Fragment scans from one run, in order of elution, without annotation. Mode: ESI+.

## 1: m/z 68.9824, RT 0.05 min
mid-size peaks [8 to 33%]: 68.9520
big peaks [over 33%]: 68.9799 / 68.9958

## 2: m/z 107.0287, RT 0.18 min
small peaks [up to 8%]: 78.9976
mid-size peaks [8 to 33%]: 56.9634 / 59.0072 / 60.9866 / 75.0023 / 78.9847 / 88.9797 / 89.0200
big peaks [over 33%]: 70.9795 / 88.9524

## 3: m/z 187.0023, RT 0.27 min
mid-size peaks [8 to 33%]: 57.0680 / 108.9675 / 115.9203 / 124.9620 / 178.9216
big peaks [over 33%]: 84.9609 / 88.9533 / 122.9755 / 136.9314 / 138.9811

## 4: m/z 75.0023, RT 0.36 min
small peaks [up to 8%]: 59.0936
mid-size peaks [8 to 33%]: 65.9778
big peaks [over 33%]: 75.0026

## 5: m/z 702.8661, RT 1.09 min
small peaks [up to 8%]: 90.9768 / 294.9417
mid-size peaks [8 to 33%]: 158.9640 / 362.9277 / 430.9151
big peaks [over 33%]: 226.9525

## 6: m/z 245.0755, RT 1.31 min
small peaks [up to 8%]: 176.8692 / 226.8889
mid-size peaks [8 to 33%]: 124.9363
big peaks [over 33%]: 186.9128 / 245.0750

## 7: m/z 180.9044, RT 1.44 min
small peaks [up to 8%]: 154.8269
mid-size peaks [8 to 33%]: 83.0204
big peaks [over 33%]: 180.9039

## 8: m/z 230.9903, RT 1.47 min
small peaks [up to 8%]: 186.2332
mid-size peaks [8 to 33%]: 67.1001
big peaks [over 33%]: 61.0849 / 157.0874 / 186.1582 / 187.1062

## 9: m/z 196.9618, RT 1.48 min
small peaks [up to 8%]: 62.9599 / 178.9135
big peaks [over 33%]: 80.9479 / 98.9846 / 196.9618

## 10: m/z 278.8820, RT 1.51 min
small peaks [up to 8%]: 98.9208 / 115.0346 / 242.8747 / 261.0314 / 263.1806
mid-size peaks [8 to 33%]: 158.9268 / 180.9049 / 216.8681 / 240.8642
big peaks [over 33%]: 278.8817

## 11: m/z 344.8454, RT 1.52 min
small peaks [up to 8%]: 236.9761 / 327.1300 / 327.9998
mid-size peaks [8 to 33%]: 138.9025 / 284.8923 / 306.8700 / 326.8798
big peaks [over 33%]: 344.8464

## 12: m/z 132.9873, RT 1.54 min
mid-size peaks [8 to 33%]: 88.9661 / 89.0248
big peaks [over 33%]: 70.0634 / 73.0932 / 86.0945 / 90.0543 / 91.0586

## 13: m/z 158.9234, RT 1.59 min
small peaks [up to 8%]: 128.9545 / 140.9555 / 144.9649
mid-size peaks [8 to 33%]: 61.0410 / 122.9516
big peaks [over 33%]: 158.9233

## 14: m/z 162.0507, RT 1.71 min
small peaks [up to 8%]: 78.9955
mid-size peaks [8 to 33%]: 84.9562 / 162.0518
big peaks [over 33%]: 60.0798 / 85.0269 / 102.0638 / 103.0379 / 103.0631 / 144.1002

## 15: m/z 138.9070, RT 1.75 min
big peaks [over 33%]: 80.9480 / 138.9065

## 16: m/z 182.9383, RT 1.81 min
small peaks [up to 8%]: 164.9722
mid-size peaks [8 to 33%]: 164.9885
big peaks [over 33%]: 136.9309 / 182.9363

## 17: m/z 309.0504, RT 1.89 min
small peaks [up to 8%]: 145.0157 / 174.9918 / 201.0068 / 210.9842 / 218.9302
mid-size peaks [8 to 33%]: 100.9902 / 135.0028
big peaks [over 33%]: 128.9863 / 173.0128 / 219.0178

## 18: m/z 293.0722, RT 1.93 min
small peaks [up to 8%]: 85.0115 / 113.0072 / 175.0444 / 203.0378
mid-size peaks [8 to 33%]: 94.9995 / 129.0409 / 139.0249 / 185.0306
big peaks [over 33%]: 157.0349

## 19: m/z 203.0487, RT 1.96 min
mid-size peaks [8 to 33%]: 57.0324 / 82.9488 / 145.0499 / 157.0364 / 175.0442
big peaks [over 33%]: 85.0110 / 85.0294 / 94.9979 / 113.0195 / 139.0252

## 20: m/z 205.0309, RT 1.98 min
mid-size peaks [8 to 33%]: 60.0799 / 103.0145 / 108.9774 / 141.0192 / 146.0521 / 205.0282
big peaks [over 33%]: 85.0278 / 86.0337 / 114.9979 / 133.0077

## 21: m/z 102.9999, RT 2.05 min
big peaks [over 33%]: 84.9601 / 102.9993

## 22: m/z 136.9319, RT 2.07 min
small peaks [up to 8%]: 68.9796
mid-size peaks [8 to 33%]: 101.0083 / 118.9198
big peaks [over 33%]: 136.9313

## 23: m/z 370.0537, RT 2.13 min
mid-size peaks [8 to 33%]: 80.9467 / 164.9280 / 216.9886 / 272.0732 / 272.8535 / 370.0543
big peaks [over 33%]: 119.0114 / 120.9673 / 158.0444 / 250.0956

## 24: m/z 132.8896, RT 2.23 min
small peaks [up to 8%]: 102.9401 / 115.0574
mid-size peaks [8 to 33%]: 86.9542 / 86.9900 / 88.9662 / 100.9340 / 115.0932
big peaks [over 33%]: 101.0088 / 114.9861 / 132.8891

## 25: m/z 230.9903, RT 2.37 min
small peaks [up to 8%]: 122.9089
mid-size peaks [8 to 33%]: 75.0327 / 89.9727 / 95.0622 / 98.9738 / 115.0360 / 116.0688 / 150.9716
big peaks [over 33%]: 96.9958 / 124.9910

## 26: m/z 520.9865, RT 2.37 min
mid-size peaks [8 to 33%]: 124.9916 / 168.9798 / 213.0080 / 239.9785 / 299.0094 / 317.0186 / 328.9593
big peaks [over 33%]: 186.9900 / 230.9811 / 405.0009

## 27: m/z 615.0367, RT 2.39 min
mid-size peaks [8 to 33%]: 124.9922 / 168.9840 / 185.0134 / 299.0069 / 386.9918
big peaks [over 33%]: 186.9920 / 230.9832 / 317.0182 / 404.9998 / 423.0118

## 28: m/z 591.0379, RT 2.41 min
mid-size peaks [8 to 33%]: 124.9923 / 168.9811 / 186.9897 / 255.0179 / 317.0184 / 318.9939 / 361.0083
big peaks [over 33%]: 230.9821 / 404.9989 / 423.0093

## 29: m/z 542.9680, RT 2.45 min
mid-size peaks [8 to 33%]: 206.9949 / 234.9900 / 278.9850 / 350.9422 / 426.9844 / 445.9967 / 504.8290
big peaks [over 33%]: 252.9646 / 340.9847 / 444.9924

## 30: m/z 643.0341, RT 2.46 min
small peaks [up to 8%]: 120.9681 / 154.9664 / 249.9555 / 322.8382 / 451.9930 / 496.9745
mid-size peaks [8 to 33%]: 164.9327 / 237.0011 / 450.9984
big peaks [over 33%]: 258.9805

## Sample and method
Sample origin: Mus musculus
Mass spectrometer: 6545 Q-TOF LC/MS
Latitude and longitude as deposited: 40.00 N, 83.02 W
Extract: chloroform-methanol-water (1:3:1)
Treatment: sham
Material: bronchoalveolar lavage fluid
Health: ARDS (acute respiratory distress syndrome)
Project: Untargeted metabolomics of mice BALF (treatment of ARDS with EVs)
